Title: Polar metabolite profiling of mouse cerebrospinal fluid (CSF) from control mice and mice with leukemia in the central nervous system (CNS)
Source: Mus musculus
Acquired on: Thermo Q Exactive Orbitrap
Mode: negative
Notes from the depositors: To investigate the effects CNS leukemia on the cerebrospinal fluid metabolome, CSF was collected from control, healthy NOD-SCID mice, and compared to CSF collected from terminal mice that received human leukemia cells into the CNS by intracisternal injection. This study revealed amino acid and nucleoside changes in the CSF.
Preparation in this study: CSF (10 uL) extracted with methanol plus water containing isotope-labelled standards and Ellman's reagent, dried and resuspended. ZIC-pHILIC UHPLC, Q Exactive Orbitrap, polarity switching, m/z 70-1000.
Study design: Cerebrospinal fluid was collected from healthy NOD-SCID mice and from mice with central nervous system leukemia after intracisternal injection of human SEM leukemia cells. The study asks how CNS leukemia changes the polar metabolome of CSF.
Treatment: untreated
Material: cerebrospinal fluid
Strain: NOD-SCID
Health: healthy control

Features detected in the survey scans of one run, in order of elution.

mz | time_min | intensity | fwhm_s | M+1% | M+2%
418.044 | 10.05 | 4.8e5 | 13 | - | -
261.062 | 10.07 | 3.8e6 | 22 | - | -
503.055 | 10.07 | 2.9e6 | 11 | 18 | 4
364.070 | 10.07 | 1.5e6 | 16 | - | -
213.002 | 10.07 | 1.4e6 | 14 | - | -
307.031 | 10.07 | 9.0e5 | 16 | - | -
369.004 | 10.07 | 6.4e5 | 12 | - | -
277.046 | 10.07 | 5.1e5 | 14 | - | -
100.988 | 10.07 | 5.0e5 | 10 | - | -
506.059 | 10.09 | 5.0e6 | 13 | 19 | -
439.110 | 10.09 | 1.7e6 | 31 | - | -
361.042 | 10.09 | 1.1e6 | 25 | - | -
415.053 | 10.09 | 5.6e5 | 27 | - | -
251.052 | 10.10 | 1.9e6 | 14 | - | -
207.051 | 10.10 | 5.7e5 | 14 | - | -
365.073 | 10.10 | 5.5e5 | 27 | - | -
341.110 | 10.12 | 1.9e6 | 13 | - | -
171.007 | 10.13 | 5.0e6 | 13 | - | -
279.940 | 10.13 | 3.8e6 | 19 | - | -
221.031 | 10.13 | 1.9e6 | 18 | - | -
212.020 | 10.13 | 1.5e6 | 14 | - | -
291.084 | 10.13 | 1.4e6 | 10 | - | -
200.028 | 10.13 | 1.4e6 | 14 | - | -
181.014 | 10.13 | 1.1e6 | 40 | - | -
465.089 | 10.13 | 9.1e5 | 18 | - | -
398.055 | 10.13 | 8.9e5 | 11 | - | -
246.062 | 10.13 | 6.0e5 | 24 | - | -
137.025 | 10.13 | 5.5e5 | 54 | - | -
469.084 | 10.13 | 4.6e5 | 15 | - | -
165.060 | 10.15 | 2.8e6 | 18 | - | -
297.026 | 10.15 | 2.5e6 | 15 | - | -
213.982 | 10.15 | 1.9e6 | 97 | - | -
198.041 | 10.15 | 1.3e6 | 19 | - | -
359.063 | 10.15 | 1.1e6 | 16 | - | -
329.052 | 10.15 | 1.0e6 | 16 | - | -
189.052 | 10.15 | 9.5e5 | 45 | - | -
458.041 | 10.15 | 7.3e5 | 40 | - | -
268.030 | 10.15 | 5.9e5 | 7 | - | -
135.025 | 10.15 | 5.7e5 | 10 | - | -
262.065 | 10.15 | 5.3e5 | 19 | - | -
201.004 | 10.15 | 4.9e5 | 14 | - | -
225.041 | 10.15 | 4.8e5 | 18 | - | -
371.048 | 10.18 | 1.2e6 | 21 | - | -
276.073 | 10.18 | 9.0e5 | 18 | - | -
403.052 | 10.18 | 8.3e5 | 18 | 8 | -
197.978 | 10.18 | 7.7e5 | 29 | - | -
137.035 | 10.18 | 6.9e5 | 13 | - | -
279.948 | 10.18 | 6.4e5 | 19 | - | -
191.012 | 10.18 | 6.3e5 | 35 | - | -
226.036 | 10.18 | 5.5e5 | 10 | - | -
223.046 | 10.20 | 1.8e6 | 12 | - | -
357.047 | 10.20 | 1.0e6 | 22 | - | -
133.014 | 10.21 | 2.7e6 | 14 | - | -
289.057 | 10.21 | 1.6e6 | 13 | - | -
90.028 | 10.21 | 7.0e5 | 14 | - | -
166.061 | 10.21 | 6.5e5 | 11 | - | -
421.044 | 10.21 | 4.6e5 | 22 | - | -
127.999 | 10.26 | 3.2e6 | 33 | - | -
274.105 | 10.26 | 3.0e6 | 11 | 13 | -
210.029 | 10.26 | 2.1e6 | 13 | - | -
382.081 | 10.26 | 1.2e6 | 10 | 19 | -
262.057 | 10.26 | 1.0e6 | 10 | - | -
355.052 | 10.26 | 1.0e6 | 16 | - | -
419.084 | 10.26 | 8.8e5 | 18 | - | -
291.053 | 10.26 | 6.6e5 | 16 | - | -
100.988 | 10.26 | 6.6e5 | 11 | - | -
228.052 | 10.26 | 6.4e5 | 12 | - | -
353.073 | 10.26 | 6.3e5 | 6 | - | -
197.996 | 10.26 | 6.1e5 | 11 | - | -
317.016 | 10.26 | 6.0e5 | 12 | - | -
458.903 | 10.26 | 5.5e5 | 20 | - | -
107.024 | 10.26 | 5.0e5 | 40 | - | -
387.058 | 10.29 | 1.2e6 | 46 | - | -
219.034 | 10.29 | 6.0e5 | 22 | - | -
289.021 | 10.29 | 5.3e5 | 14 | - | -
389.058 | 10.29 | 5.2e5 | 19 | - | -
299.041 | 10.29 | 5.0e5 | 18 | - | -
139.051 | 10.29 | 4.8e5 | 18 | - | -
222.062 | 10.30 | 7.3e5 | 13 | - | -
381.049 | 10.31 | 5.1e6 | 14 | - | -
257.982 | 10.31 | 2.2e6 | 6 | - | -
353.054 | 10.31 | 2.0e6 | 9 | - | -
141.020 | 10.31 | 2.0e6 | 88 | - | -
586.993 | 10.31 | 1.6e6 | 6 | - | -
364.992 | 10.31 | 1.6e6 | 5 | - | -
362.994 | 10.31 | 1.5e6 | 6 | - | -
380.053 | 10.31 | 1.2e6 | 14 | - | -
426.938 | 10.31 | 1.2e6 | 5 | - | -
98.025 | 10.31 | 1.2e6 | 21 | - | -
405.030 | 10.31 | 1.1e6 | 11 | - | -
307.048 | 10.31 | 1.0e6 | 4 | - | -
383.064 | 10.31 | 7.3e5 | 6 | - | -
281.028 | 10.31 | 7.0e5 | 5 | - | -
364.058 | 10.31 | 6.6e5 | 7 | - | -
290.052 | 10.31 | 5.3e5 | 17 | - | -
352.058 | 10.31 | 5.2e5 | 8 | - | -
423.040 | 10.33 | 2.1e6 | 11 | - | -
152.981 | 10.34 | 2.7e6 | 8 | - | -
177.041 | 10.34 | 2.4e6 | 13 | - | -
337.041 | 10.34 | 2.4e6 | 18 | - | -
441.051 | 10.34 | 1.6e6 | 12 | - | -
275.013 | 10.34 | 1.3e6 | 5 | - | -
231.015 | 10.34 | 1.1e6 | 14 | - | -
152.989 | 10.34 | 9.7e5 | 24 | - | -
350.976 | 10.34 | 9.3e5 | 5 | - | -
343.029 | 10.34 | 8.2e5 | 11 | - | -
213.002 | 10.34 | 7.9e5 | 10 | - | -
425.004 | 10.37 | 3.0e6 | 14 | 15 | -
231.051 | 10.37 | 2.9e6 | 12 | - | -
443.015 | 10.37 | 2.3e6 | 15 | 13 | -
361.018 | 10.37 | 2.0e6 | 6 | 18 | -
191.028 | 10.37 | 1.8e6 | 13 | - | -
403.063 | 10.37 | 1.7e6 | 13 | - | -
397.044 | 10.37 | 1.5e6 | 14 | 4 | -
157.014 | 10.37 | 1.2e6 | 14 | - | -
502.981 | 10.37 | 1.1e6 | 8 | - | -
385.052 | 10.37 | 1.1e6 | 15 | - | -
599.021 | 10.37 | 9.3e5 | 8 | 31 | -
147.023 | 10.37 | 8.8e5 | 13 | - | -
436.054 | 10.37 | 6.3e5 | 11 | 14 | -
100.988 | 10.37 | 6.0e5 | 10 | - | -
461.025 | 10.37 | 5.9e5 | 11 | - | -
420.072 | 10.38 | 4.8e6 | 14 | 37 | 6
335.062 | 10.39 | 3.8e6 | 15 | 15 | 1
129.024 | 10.39 | 1.7e6 | 10 | - | -
166.044 | 10.39 | 1.4e6 | 24 | - | -
520.992 | 10.39 | 1.3e6 | 7 | 18 | -
217.016 | 10.39 | 1.2e6 | 19 | - | -
177.004 | 10.39 | 9.1e5 | 22 | - | -
382.053 | 10.39 | 7.8e5 | 11 | - | -
635.043 | 10.39 | 6.4e5 | 10 | 18 | -
601.071 | 10.39 | 4.8e5 | 8 | - | -
617.033 | 10.41 | 1.0e6 | 8 | 35 | -
384.051 | 10.42 | 5.2e6 | 13 | - | -
130.999 | 10.42 | 2.7e6 | 22 | - | -
129.014 | 10.42 | 2.0e6 | 13 | - | -
281.052 | 10.42 | 9.4e5 | 15 | - | -
86.033 | 10.42 | 8.7e5 | 17 | - | -
347.043 | 10.42 | 6.5e5 | 15 | - | -
511.075 | 10.42 | 5.9e5 | 16 | - | -
128.980 | 10.42 | 5.5e5 | 10 | - | -
112.012 | 10.44 | 2.7e6 | 22 | - | -
131.024 | 10.44 | 2.6e6 | 22 | - | -
88.012 | 10.44 | 2.0e6 | 19 | - | -
100.012 | 10.44 | 1.8e6 | 21 | - | -
191.011 | 10.44 | 1.7e6 | 11 | - | -
208.046 | 10.44 | 1.2e6 | 19 | - | -
421.025 | 10.44 | 9.6e5 | 16 | - | -
459.009 | 10.44 | 7.5e5 | 10 | - | -
147.077 | 10.44 | 5.7e5 | 19 | - | -
311.062 | 10.44 | 5.6e5 | 16 | - | -
346.079 | 10.44 | 5.2e5 | 39 | - | -
147.019 | 10.44 | 4.9e5 | 8 | - | -
315.036 | 10.46 | 7.1e5 | 6 | - | -
191.090 | 10.47 | 5.1e5 | 21 | - | -
615.018 | 10.50 | 1.8e6 | 13 | 30 | -
422.989 | 10.50 | 1.4e6 | 11 | - | -
164.996 | 10.50 | 1.3e6 | 13 | - | -
101.044 | 10.50 | 1.3e6 | 25 | - | -
182.046 | 10.50 | 1.1e6 | 27 | - | -
518.976 | 10.50 | 9.8e5 | 13 | 16 | -
633.028 | 10.50 | 8.8e5 | 13 | - | -
129.058 | 10.50 | 7.0e5 | 17 | - | -
84.046 | 10.50 | 6.1e5 | 19 | - | -
536.986 | 10.50 | 5.0e5 | 11 | 12 | -
440.999 | 10.52 | 3.4e6 | 15 | - | -
649.022 | 10.52 | 5.3e5 | 8 | - | -
73.030 | 10.52 | 5.1e6 | 21 | - | -
183.007 | 10.52 | 4.5e6 | 25 | - | -
416.041 | 10.52 | 4.5e6 | 12 | - | -
146.046 | 10.52 | 3.4e6 | 24 | - | -
209.020 | 10.52 | 2.9e6 | 14 | - | -
118.999 | 10.52 | 2.8e6 | 16 | - | -
129.015 | 10.52 | 2.5e6 | 11 | - | -
165.029 | 10.52 | 2.4e6 | 14 | - | -
129.014 | 10.52 | 2.1e6 | 8 | - | -
98.025 | 10.52 | 1.5e6 | 41 | - | -
189.021 | 10.52 | 1.5e6 | 17 | - | -
265.057 | 10.52 | 1.5e6 | 13 | - | -
172.025 | 10.52 | 1.2e6 | 27 | - | -
152.035 | 10.52 | 8.4e5 | 35 | - | -
130.051 | 10.52 | 7.5e5 | 14 | - | -
437.006 | 10.52 | 7.0e5 | 5 | - | -
166.051 | 10.52 | 6.4e5 | 33 | - | -
337.048 | 10.52 | 5.5e5 | 8 | - | -
212.057 | 10.52 | 5.5e5 | 25 | - | -
438.023 | 10.52 | 4.8e5 | 8 | - | -
438.983 | 10.54 | 3.0e6 | 10 | 13 | -
631.012 | 10.54 | 1.4e6 | 10 | 31 | -
233.011 | 10.54 | 1.3e6 | 16 | - | -
110.025 | 10.55 | 5.8e6 | 30 | - | -
135.056 | 10.55 | 3.6e6 | 116 | - | -
453.994 | 10.55 | 3.2e6 | 11 | 22 | -
109.041 | 10.55 | 2.5e6 | 134 | - | -
316.068 | 10.55 | 2.3e6 | 14 | - | -
185.004 | 10.55 | 1.6e6 | 25 | - | -
456.993 | 10.55 | 1.4e6 | 11 | 17 | -
418.057 | 10.55 | 1.3e6 | 11 | - | -
163.018 | 10.55 | 1.2e6 | 11 | - | -
184.062 | 10.55 | 1.2e6 | 25 | - | -
